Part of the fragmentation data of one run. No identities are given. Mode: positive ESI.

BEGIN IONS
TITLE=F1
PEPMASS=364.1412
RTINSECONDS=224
98.9774 55
116.9844 31
158.9948 26
185.1318 26
195.0169 42
202.0794 43
209.1327 30
218.0982 35
220.0961 26
225.0865 27
229.0963 82
238.1035 30
241.1008 34
250.1040 54
259.1086 43
263.0971 40
272.1168 29
286.2093 24
289.1191 100
293.1066 41
301.1221 32
301.3717 25
302.0970 24
310.0679 25
310.1385 26
313.1214 24
332.1287 23
341.1238 47
END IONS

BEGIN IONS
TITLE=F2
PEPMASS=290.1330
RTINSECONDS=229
90.9506 9
105.0311 10
119.0165 9
141.0724 9
167.0344 13
174.0676 16
175.0309 19
183.1720 14
187.0072 11
189.0497 11
196.0140 10
212.9327 13
218.0817 16
223.0842 12
226.9866 8
227.0700 11
229.0738 8
239.1223 15
240.1300 8
245.0812 100
251.0728 16
258.0409 10
259.0867 20
259.2061 8
261.1000 9
273.0685 8
275.0793 10
290.1337 22
END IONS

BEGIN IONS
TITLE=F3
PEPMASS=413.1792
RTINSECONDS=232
117.0015 4
157.0870 3
169.0488 3
187.0901 3
191.0722 3
206.1182 3
227.0898 21
236.0180 3
243.0478 3
250.0293 3
251.0445 5
269.0194 4
280.1336 3
290.0645 3
305.1116 3
320.9012 3
354.9380 3
356.1369 3
369.1094 3
370.8782 5
372.0295 3
382.6770 3
383.6809 12
384.6821 3
390.8211 4
407.3825 4
410.6777 4
413.1761 100
END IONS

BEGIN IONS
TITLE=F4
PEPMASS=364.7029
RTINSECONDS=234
86.0976 100
87.0996 22
109.1038 9
118.0725 9
130.0651 7
136.0757 12
147.0480 12
167.0716 13
193.0999 8
199.1762 8
203.0558 6
219.1276 6
224.1005 11
245.0792 14
270.0752 8
305.8294 8
308.1636 10
323.6762 9
332.1769 8
332.6661 8
339.2074 9
340.9123 8
354.6758 8
356.1344 7
363.1026 8
363.1670 9
363.1932 11
364.7033 8
END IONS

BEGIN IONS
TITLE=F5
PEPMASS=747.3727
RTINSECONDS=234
136.0775 4
312.1464 4
368.6691 5
369.6754 4
374.6741 14
375.1816 5
383.6787 100
384.1777 40
384.6752 16
389.2145 5
441.2311 3
579.2911 5
609.2990 5
676.3812 4
692.3666 5
704.3726 9
705.3788 3
706.3945 3
720.3721 10
721.3836 3
722.3869 15
723.3765 6
728.4069 4
729.4041 5
732.3693 31
733.3788 5
736.3459 4
747.3798 48
END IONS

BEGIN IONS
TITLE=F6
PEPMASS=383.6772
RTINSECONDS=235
130.0668 2
136.0769 1
147.0508 1
216.0672 1
224.0999 1
249.0576 1
258.1290 1
265.1441 1
298.1324 1
303.1277 1
332.1305 1
347.1809 1
352.1473 1
354.6750 1
355.1830 1
360.6682 1
361.1561 1
361.1828 1
361.6851 1
368.6741 5
369.1760 1
369.6796 1
370.1812 1
374.6713 10
375.1695 6
375.6850 1
376.6784 1
383.6760 100
END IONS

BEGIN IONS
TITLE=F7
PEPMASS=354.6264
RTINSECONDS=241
133.0317 23
154.8362 23
172.0685 23
182.0728 26
185.0679 23
191.0920 25
201.0952 23
204.1217 26
207.8544 22
219.0751 24
230.0920 36
231.0529 27
232.0932 24
243.0639 22
249.0851 32
250.0875 40
251.0779 34
273.0639 25
276.9297 32
280.0748 30
305.0855 23
311.0955 41
319.0811 23
325.1342 23
331.0479 28
332.1115 75
343.1212 100
352.1251 83
END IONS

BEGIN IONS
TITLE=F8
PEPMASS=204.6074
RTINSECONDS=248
81.0690 8
126.0435 11
130.0483 9
135.0129 7
135.0367 9
137.0542 14
138.0512 7
139.0800 8
144.0755 16
146.0373 8
147.0708 8
148.0007 7
149.0528 10
158.0605 10
162.0998 12
163.0730 14
167.0697 16
173.0533 7
175.0941 29
179.1006 7
180.1096 9
184.0939 30
187.0306 7
189.0471 10
192.0398 8
193.0997 100
199.0621 8
202.1042 52
END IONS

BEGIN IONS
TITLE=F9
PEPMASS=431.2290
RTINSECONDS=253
85.0279 13
161.1377 13
169.0874 14
177.0516 15
180.0010 13
187.0957 29
206.1077 12
245.1338 28
255.0881 14
269.0943 11
288.1036 11
299.1200 12
301.0162 10
311.0974 12
332.1331 15
349.3596 14
361.0495 11
366.1320 13
373.1818 22
374.9197 11
385.0386 14
395.2231 15
397.0932 13
402.6638 15
410.6664 11
411.1269 10
413.1560 10
431.2338 100
END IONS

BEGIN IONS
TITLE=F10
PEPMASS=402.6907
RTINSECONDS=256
130.0657 13
131.0705 2
170.0627 1
225.0989 1
252.1094 1
266.1200 1
284.1287 1
302.1021 1
311.1499 1
329.1488 1
332.1490 1
338.1581 4
339.1590 3
339.6591 1
340.1634 2
353.1641 3
353.6600 1
360.1851 1
366.6933 1
367.1659 1
371.1601 1
380.1777 1
388.6905 6
389.1943 2
393.6801 1
394.1911 1
395.6958 1
402.6913 100
END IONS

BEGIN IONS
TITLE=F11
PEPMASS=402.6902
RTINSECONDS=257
123.0130 2
130.0654 9
131.0694 2
147.0494 2
161.0645 2
170.0611 2
201.0414 2
226.1008 2
236.1144 3
255.0905 2
256.1269 2
289.1417 2
296.6899 2
301.1575 2
329.1505 2
338.1659 2
353.6640 2
354.1676 2
363.1387 2
374.1774 2
381.1493 2
384.1515 2
388.6950 10
389.1826 2
389.7007 2
397.1789 2
401.1606 2
402.6911 100
END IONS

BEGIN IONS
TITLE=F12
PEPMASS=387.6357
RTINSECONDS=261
85.0269 64
157.1000 38
175.0457 49
219.0165 38
240.7392 35
259.0523 52
264.2408 35
278.1179 33
281.0566 48
299.1576 44
305.0916 34
305.1368 33
305.3136 36
310.7977 38
316.0605 35
324.0878 66
324.1251 99
329.8846 33
332.1098 44
333.0817 49
333.1264 54
337.3958 34
346.4038 39
354.1332 100
359.0827 64
360.0825 34
373.2862 34
378.1508 57
END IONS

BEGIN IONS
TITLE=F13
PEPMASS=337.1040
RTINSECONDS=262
123.0798 6
161.9040 9
191.0059 8
203.0661 6
217.0634 7
221.0517 7
224.0460 10
229.0863 6
233.0975 7
237.8803 7
245.1847 8
254.0544 10
274.9446 8
275.0364 7
275.0848 6
282.0945 10
293.9103 6
297.0876 8
313.1447 7
314.1022 5
314.9335 8
316.0702 6
318.8489 6
325.0971 6
325.1513 8
326.1493 5
328.1147 11
337.1005 100
END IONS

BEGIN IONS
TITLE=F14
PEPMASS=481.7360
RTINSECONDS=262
127.0396 6
133.1028 4
211.0679 5
235.0925 4
253.0750 5
283.1206 4
325.1354 4
341.2062 4
347.1561 4
365.4001 4
395.1757 4
398.1653 4
399.2075 5
403.1993 6
409.7013 5
414.2132 4
433.6620 5
441.0780 4
448.7877 4
458.7476 4
459.2440 5
462.5345 4
467.2383 9
467.7381 9
472.7408 16
473.2374 11
473.7318 8
481.7352 100
END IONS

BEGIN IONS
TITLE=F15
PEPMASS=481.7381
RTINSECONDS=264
157.0646 3
201.0920 2
223.1526 3
244.0953 3
257.0775 3
269.0815 3
283.1038 4
291.8080 3
319.1280 3
328.1805 3
328.6567 4
332.1248 3
339.1325 3
363.0900 3
392.2141 3
396.6956 3
399.0567 3
415.6925 3
417.2228 3
418.7054 4
420.3409 3
432.1611 4
457.7260 3
467.2326 3
472.7065 4
472.7410 5
473.7395 5
481.7368 100
END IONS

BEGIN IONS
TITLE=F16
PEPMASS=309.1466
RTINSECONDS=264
81.0373 6
177.0065 5
206.0738 4
215.1143 7
231.0589 5
236.1245 4
245.9164 4
247.0910 4
248.1144 15
249.1228 7
251.0769 5
257.1218 83
257.7833 4
257.8115 4
258.1253 11
263.2049 5
266.1266 100
267.0848 5
267.1376 6
269.1024 7
271.1177 5
275.1389 7
280.0650 5
287.1195 10
297.8906 4
301.1176 4
307.1949 7
309.1449 52
END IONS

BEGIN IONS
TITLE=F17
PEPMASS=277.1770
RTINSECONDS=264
99.0408 8
99.9878 10
123.0390 10
129.0877 7
137.0598 9
152.9551 8
161.0921 7
165.0628 9
171.0658 7
171.9635 6
174.0872 9
187.0699 6
189.9617 6
190.0545 7
203.9413 9
226.0311 16
228.0899 6
229.9841 13
234.9499 35
252.9648 18
254.9209 7
258.9297 7
259.0980 16
259.1666 7
266.2999 7
266.9520 12
267.1411 8
277.1776 100
END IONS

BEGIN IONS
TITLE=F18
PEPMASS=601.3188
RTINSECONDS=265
121.0686 2
146.0577 3
184.0976 2
212.1186 3
219.0711 3
258.0757 2
270.0773 3
271.1676 2
296.1270 3
301.0773 3
308.0964 4
337.1027 3
338.1404 5
345.2441 2
355.1180 2
379.1451 2
396.0781 2
455.2612 6
456.2132 3
497.2628 6
515.1739 5
515.2850 44
516.2837 14
517.2776 6
538.9193 2
592.0784 3
599.3037 3
601.3168 100
END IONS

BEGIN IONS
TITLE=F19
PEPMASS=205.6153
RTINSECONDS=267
97.0973 6
99.0805 6
105.0340 6
116.1127 8
121.0608 5
128.9763 5
133.1443 7
138.1371 5
150.0809 5
152.1145 6
153.0575 5
153.0818 5
161.0980 6
170.0385 5
172.1164 6
175.0283 5
176.0932 13
180.1089 6
181.0379 5
184.1478 5
184.9726 6
185.1034 24
189.0415 5
194.1080 84
195.1108 6
199.0431 7
202.9810 5
203.1105 100
END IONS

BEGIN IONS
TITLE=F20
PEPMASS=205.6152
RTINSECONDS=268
99.0778 5
128.0613 8
129.0387 6
136.0677 10
141.0265 6
143.0146 5
144.0632 10
163.0847 7
166.0181 6
167.0335 8
169.0193 5
172.1134 14
176.0649 5
176.0958 11
176.8288 4
181.0671 11
182.0524 7
183.0705 5
184.9726 4
185.1046 20
186.0602 14
188.0694 9
194.0823 9
194.1063 89
203.1102 100
204.1111 7
END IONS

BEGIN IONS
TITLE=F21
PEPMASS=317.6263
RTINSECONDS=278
142.0207 10
145.0666 17
153.0564 10
169.0537 10
180.9972 17
191.0532 9
199.1180 18
208.0915 17
213.0859 16
215.0932 14
216.1147 21
217.1193 18
222.0900 14
229.0953 34
230.0887 22
234.0961 23
235.0881 11
238.1053 40
243.0990 27
252.1030 53
259.0830 9
261.1073 17
274.0982 18
283.1040 100
284.1128 11
295.1151 20
306.1154 23
309.1036 10
END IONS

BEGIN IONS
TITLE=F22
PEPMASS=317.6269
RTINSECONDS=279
119.0092 33
131.0906 30
187.0696 35
193.0691 41
195.0356 26
197.0844 35
199.0938 26
208.0977 27
213.0867 48
215.0776 35
217.0883 31
220.0934 26
225.0867 30
229.0958 41
238.1088 81
243.0899 39
250.1083 35
252.1041 100
256.0880 43
261.1194 49
264.0211 35
273.0788 28
282.0884 56
283.0974 97
292.1061 33
295.1116 27
296.1173 27
306.1151 29
END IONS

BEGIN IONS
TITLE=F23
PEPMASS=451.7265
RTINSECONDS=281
137.0629 2
193.0807 2
199.0425 2
204.0862 2
205.0910 2
209.0999 2
251.8266 2
266.1389 3
270.1197 2
274.8677 2
282.1149 2
317.1152 2
318.0736 2
339.6682 2
340.0955 2
345.6682 3
358.6531 2
370.8798 2
381.1574 2
389.1925 2
402.7001 3
407.2266 2
436.8843 2
437.7121 2
438.2419 4
442.1992 2
447.0814 2
451.7272 100
END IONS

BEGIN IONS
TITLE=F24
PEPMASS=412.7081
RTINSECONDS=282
130.0665 14
131.0688 3
396.2030 4
409.6989 5
410.1999 100
410.7022 38
411.2035 8
412.7059 7
END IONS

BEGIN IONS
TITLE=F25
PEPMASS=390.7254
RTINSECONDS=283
86.0972 100
129.0645 7
130.0637 17
143.0808 11
146.0905 7
153.1022 7
155.0789 13
159.0896 18
168.0831 13
169.0733 7
183.1465 7
185.1121 12
200.1070 32
201.1085 9
221.0361 8
256.1477 20
257.1472 7
276.1574 7
284.1432 10
301.1700 19
320.1917 18
326.6967 33
334.1811 20
350.8397 9
355.2114 10
355.7103 12
384.2321 8
387.1263 8
END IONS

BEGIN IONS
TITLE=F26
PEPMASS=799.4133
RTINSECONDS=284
207.0701 7
271.1386 9
284.1422 18
285.1433 9
379.2212 6
397.2259 15
409.6979 44
410.2107 14
468.2613 7
491.2951 7
510.3135 6
525.2931 7
568.3264 6
575.3444 6
661.3477 7
667.3609 6
682.1618 6
703.3799 8
709.4163 12
752.4471 8
774.4271 28
775.4310 24
780.3510 6
780.4388 100
781.4445 33
782.4345 6
783.4240 7
799.4205 20
END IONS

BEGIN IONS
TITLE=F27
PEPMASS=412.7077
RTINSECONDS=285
130.0656 11
131.0682 7
170.0587 5
339.6596 4
345.6768 3
395.6982 3
396.2078 4
409.7011 5
410.2007 100
410.7034 36
412.7098 5
END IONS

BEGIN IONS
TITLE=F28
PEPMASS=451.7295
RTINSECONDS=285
147.0410 4
174.0282 4
177.0530 6
178.0163 5
199.1115 5
228.0995 4
229.0887 5
237.1176 4
246.1044 4
249.1033 4
264.0776 4
280.1075 4
302.1490 6
310.1586 5
324.1646 5
338.1741 9
346.1884 6
353.1711 5
388.8896 5
402.2164 6
405.1843 4
413.2596 6
416.8614 5
424.2391 5
425.9900 6
437.7259 19
443.0307 4
451.7234 100
END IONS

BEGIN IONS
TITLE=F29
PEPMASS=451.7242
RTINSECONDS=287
81.0345 7
123.0843 6
180.1038 6
205.0924 6
211.2034 6
229.0811 6
239.0276 5
256.0606 6
260.0967 6
282.8586 7
320.1422 7
323.1445 6
327.8825 6
332.1634 9
352.6729 6
359.1753 6
371.1310 8
388.7052 7
388.8963 11
389.2023 6
400.9021 7
404.2095 7
428.6647 6
430.5089 6
431.1176 9
433.9355 6
437.7319 7
451.7268 100
END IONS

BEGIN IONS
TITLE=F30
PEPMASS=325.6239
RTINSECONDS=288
113.9662 39
121.1040 48
131.9669 39
157.0164 53
160.9859 42
162.0477 64
169.0878 47
176.0819 44
221.1085 41
227.0641 42
231.0540 44
243.1395 42
250.0735 53
251.0832 44
255.1714 42
260.1268 53
271.0960 47
284.7536 45
285.1154 100
286.1225 42
294.1031 62
297.1114 47
302.0863 50
303.1053 48
304.0489 48
305.1116 41
307.1273 53
318.0643 48
END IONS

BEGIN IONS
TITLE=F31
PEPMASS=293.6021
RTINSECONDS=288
97.0628 15
142.0394 12
154.0638 14
161.0828 14
162.0356 16
162.1284 14
170.9835 13
175.0381 18
177.1339 17
177.1539 18
179.0634 14
203.0629 13
209.0446 16
212.0551 16
219.1352 19
228.0943 13
238.0866 19
244.0314 15
251.0477 29
251.0779 25
255.0708 15
260.1166 13
273.0836 15
274.2509 14
274.2722 16
282.0905 100
283.0926 19
287.3147 16
END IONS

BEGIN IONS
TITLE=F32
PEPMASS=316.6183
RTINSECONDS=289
95.0126 6
149.0599 8
157.1053 3
169.1019 4
175.0457 4
199.0722 3
201.0799 4
205.0742 3
209.0849 4
215.0888 6
229.0997 8
242.0928 5
245.0813 4
246.0887 6
251.0898 5
260.1021 3
261.0743 4
268.1006 5
271.0980 4
273.0880 6
282.0950 100
283.1007 4
285.0944 6
291.1015 6
294.1024 18
296.1034 4
305.1018 5
305.1220 4
END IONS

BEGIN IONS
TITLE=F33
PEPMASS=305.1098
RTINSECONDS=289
95.0089 13
133.0624 13
138.0564 9
161.0585 9
183.1200 11
186.8093 14
189.0730 12
194.0611 10
195.0214 13
203.2585 10
204.0199 16
206.0760 14
207.0841 11
211.2575 11
212.1007 15
224.0880 12
243.0520 11
246.1117 14
259.0906 37
272.1223 15
275.1267 11
279.1071 19
281.0964 23
282.0954 100
282.3223 13
287.0484 11
291.0920 10
294.1030 35
END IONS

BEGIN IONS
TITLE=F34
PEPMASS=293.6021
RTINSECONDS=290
95.0473 11
111.0010 15
119.0873 12
130.8282 23
130.9977 18
133.0588 11
146.0373 28
157.0995 12
161.0321 23
162.1265 12
165.0933 13
172.1175 15
185.0138 14
206.0786 17
207.0803 17
213.0721 16
220.0974 20
228.0738 13
251.0716 32
251.0970 31
257.0542 12
272.8823 18
273.0874 32
274.0780 21
282.0626 21
282.0933 100
282.3209 17
283.1448 12
END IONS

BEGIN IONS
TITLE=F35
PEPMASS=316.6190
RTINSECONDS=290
95.0139 6
149.0606 14
191.0748 4
198.0872 4
201.0743 3
205.0690 3
215.0861 5
220.0796 3
225.0902 4
237.0959 3
242.0834 5
251.0997 5
253.0772 4
259.0936 5
273.0957 9
281.1100 3
282.0934 100
283.0984 6
291.0948 8
292.1133 4
294.1061 23
305.1129 6
315.0881 4
END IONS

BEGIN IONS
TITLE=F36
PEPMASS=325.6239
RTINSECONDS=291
81.0350 25
86.1000 35
113.9682 36
119.0883 31
163.0623 32
181.0160 28
199.0418 29
208.1213 29
209.1335 32
213.0568 33
215.0839 26
225.0522 25
240.0458 29
241.0575 45
242.0585 32
255.0690 52
256.0116 42
270.0974 33
281.1481 29
282.0898 100
285.1060 36
285.1301 36
286.0862 38
294.0930 25
297.0329 42
297.1114 56
298.9157 32
313.1030 31
END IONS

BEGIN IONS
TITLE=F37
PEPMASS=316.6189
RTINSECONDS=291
145.0685 5
145.1013 4
147.0899 4
147.1163 4
149.0599 26
150.0630 5
157.0023 4
166.0295 4
171.0666 4
178.9976 4
179.0887 4
183.0368 4
196.1140 4
197.0785 4
220.0950 7
222.0574 6
224.0910 6
260.0980 6
261.0572 5
268.0978 6
273.0877 9
282.0957 100
283.0970 9
284.8486 6
285.1107 5
291.1034 10
294.1075 19
312.1125 4
END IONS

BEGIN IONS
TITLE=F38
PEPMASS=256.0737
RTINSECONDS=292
143.0834 26
152.9541 19
161.0598 30
179.0274 36
182.1094 19
183.0304 18
189.0301 50
189.0494 26
195.1421 64
195.1669 29
201.0589 21
204.0175 28
205.0550 21
213.0403 21
217.0518 50
218.0341 23
227.0777 41
229.0269 48
229.0507 100
230.0623 23
234.9458 56
236.0382 89
236.9388 32
237.9560 21
238.1849 24
244.0660 31
252.9510 90
253.9516 21
END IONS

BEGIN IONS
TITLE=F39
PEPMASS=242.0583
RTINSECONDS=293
83.0853 36
134.0565 35
146.0403 41
167.0799 27
171.0575 29
173.0609 41
178.9771 30
185.0597 31
188.0708 100
189.0577 36
190.0168 34
194.9031 26
201.0317 30
201.0502 37
201.1004 51
201.9583 28
204.0228 59
205.1981 29
211.0779 36
215.8219 34
219.0504 28
219.0853 30
225.1582 43
228.0493 51
230.9825 26
233.0963 30
239.9369 41
242.0601 36
END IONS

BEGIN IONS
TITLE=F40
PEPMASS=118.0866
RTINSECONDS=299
96.9955 6
118.0855 100
END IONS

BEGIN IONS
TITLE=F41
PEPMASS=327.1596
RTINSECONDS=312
153.0130 11
157.0656 12
162.0524 10
163.0652 16
168.0254 13
178.0767 10
199.0722 11
211.0682 16
213.1695 15
225.2218 14
228.1357 15
229.0297 19
234.1412 13
239.0048 16
239.0737 49
240.1919 15
241.0487 13
255.0666 14
259.0760 11
271.0960 16
285.1094 21
297.1198 14
303.0028 11
307.1896 17
308.9080 11
313.9863 14
325.2495 17
327.1560 100
END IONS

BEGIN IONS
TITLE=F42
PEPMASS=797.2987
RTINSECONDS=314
395.0741 5
395.1682 100
396.1706 24
425.1211 16
426.1235 3
END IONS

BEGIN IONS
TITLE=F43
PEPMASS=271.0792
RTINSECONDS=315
97.0648 17
127.0567 25
141.0678 15
189.1667 15
199.1478 27
208.9588 21
212.8631 16
213.0928 19
220.0238 22
220.7991 18
221.2331 15
230.0775 19
232.0464 20
233.0379 80
235.1757 20
239.9435 15
242.9126 24
244.0300 14
244.0521 19
248.1777 14
251.0406 35
256.2679 36
257.0699 100
259.0339 24
260.0678 26
265.0162 22
265.8963 14
268.1180 32
END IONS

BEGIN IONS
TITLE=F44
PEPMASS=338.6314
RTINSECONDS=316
81.0343 24
95.0483 14
98.9758 59
116.9859 73
134.9974 34
135.0795 28
140.0014 16
153.0062 19
158.0141 43
176.0233 58
216.1182 22
217.1201 14
220.0922 17
225.0885 17
229.0987 32
234.0908 100
243.0966 95
252.1013 47
255.0981 19
264.1042 18
265.0944 24
273.1048 46
274.1006 19
282.0946 15
304.1069 24
313.0660 15
315.1891 14
337.1038 40
END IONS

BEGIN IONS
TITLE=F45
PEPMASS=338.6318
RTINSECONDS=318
98.9760 100
116.9875 97
134.9978 66
135.0803 68
140.0002 46
143.0837 18
145.0670 19
145.1013 21
153.0083 26
158.0128 73
159.1150 18
176.0222 69
199.1096 19
207.1087 22
213.0878 19
215.1086 20
216.1129 59
220.0938 20
221.1012 41
225.0843 30
229.0993 35
234.0906 100
243.0973 95
252.0992 45
273.1056 53
282.1113 32
295.1023 29
337.1013 56
END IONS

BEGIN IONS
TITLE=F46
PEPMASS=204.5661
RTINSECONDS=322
91.0510 4
99.0390 5
114.9692 12
128.9428 5
133.1019 6
139.0340 5
141.0745 4
146.9608 14
150.0279 10
155.0621 3
161.0384 6
170.0467 8
170.0826 5
173.0468 7
178.0815 6
179.0527 10
181.0282 6
182.0508 14
185.0589 13
187.0946 4
190.0363 12
192.0387 100
192.1461 4
192.9843 4
193.0566 24
201.0748 7
203.0488 5
END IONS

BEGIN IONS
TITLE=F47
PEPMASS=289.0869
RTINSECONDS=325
155.0883 4
185.0601 3
213.0534 6
229.0862 19
251.0685 13
257.0695 9
266.0723 34
267.0706 6
269.0800 5
275.0764 100
276.0795 5
285.0487 4
END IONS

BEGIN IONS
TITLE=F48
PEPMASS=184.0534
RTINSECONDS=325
117.9792 4
129.0675 4
139.0570 5
142.0491 4
146.0086 3
152.0332 26
154.0768 4
155.0584 4
156.0503 4
157.0357 5
157.0612 3
159.9692 10
161.0362 28
165.1647 4
168.0581 3
170.0125 5
170.0422 100
170.0781 4
177.9810 6
178.1143 3
179.0481 53
182.0540 29
184.0569 6
END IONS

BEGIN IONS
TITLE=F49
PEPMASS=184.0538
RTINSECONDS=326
82.9815 3
113.9622 4
116.8783 6
129.0697 4
131.9726 10
133.0414 20
138.0336 6
141.9552 4
142.0473 14
143.0244 8
144.0177 5
152.0301 12
155.0479 10
156.1395 9
156.9748 4
159.9681 12
161.0376 90
164.0380 5
164.8873 4
170.0423 100
170.2021 4
172.9364 8
173.0444 10
173.9818 5
175.0486 5
177.9843 9
179.0481 60
182.0539 21
END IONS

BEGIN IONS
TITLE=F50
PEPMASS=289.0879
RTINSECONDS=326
121.0286 4
155.0872 4
161.0367 3
165.0709 4
175.0386 8
187.0392 3
211.0753 7
213.0552 4
229.0862 26
239.0402 3
248.0561 7
251.0693 10
257.0668 33
266.0721 79
267.0741 4
275.0760 100
276.0779 11
278.0821 6
285.0419 5
287.0801 4
END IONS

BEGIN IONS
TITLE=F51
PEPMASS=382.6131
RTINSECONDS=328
155.0862 5
159.0452 4
175.0382 6
183.0791 3
187.0419 6
211.0758 8
213.0545 5
229.0870 18
257.0663 31
266.0710 72
267.0721 4
275.0756 28
285.0447 7
303.0547 26
304.0578 4
321.0695 5
362.0977 15
371.1052 100
371.3255 3
372.1059 13
380.1102 36
END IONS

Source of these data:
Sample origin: Citrus sinensis
Acquired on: maXis 4G
Preparation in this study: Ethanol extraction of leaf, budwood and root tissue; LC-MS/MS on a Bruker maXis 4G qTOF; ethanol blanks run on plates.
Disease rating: 5
Genotype: rootstock Swingle
Strain: Valencia scion
Setting: orchard grove
Material: Budwood
Extract: ethanol
Dataset: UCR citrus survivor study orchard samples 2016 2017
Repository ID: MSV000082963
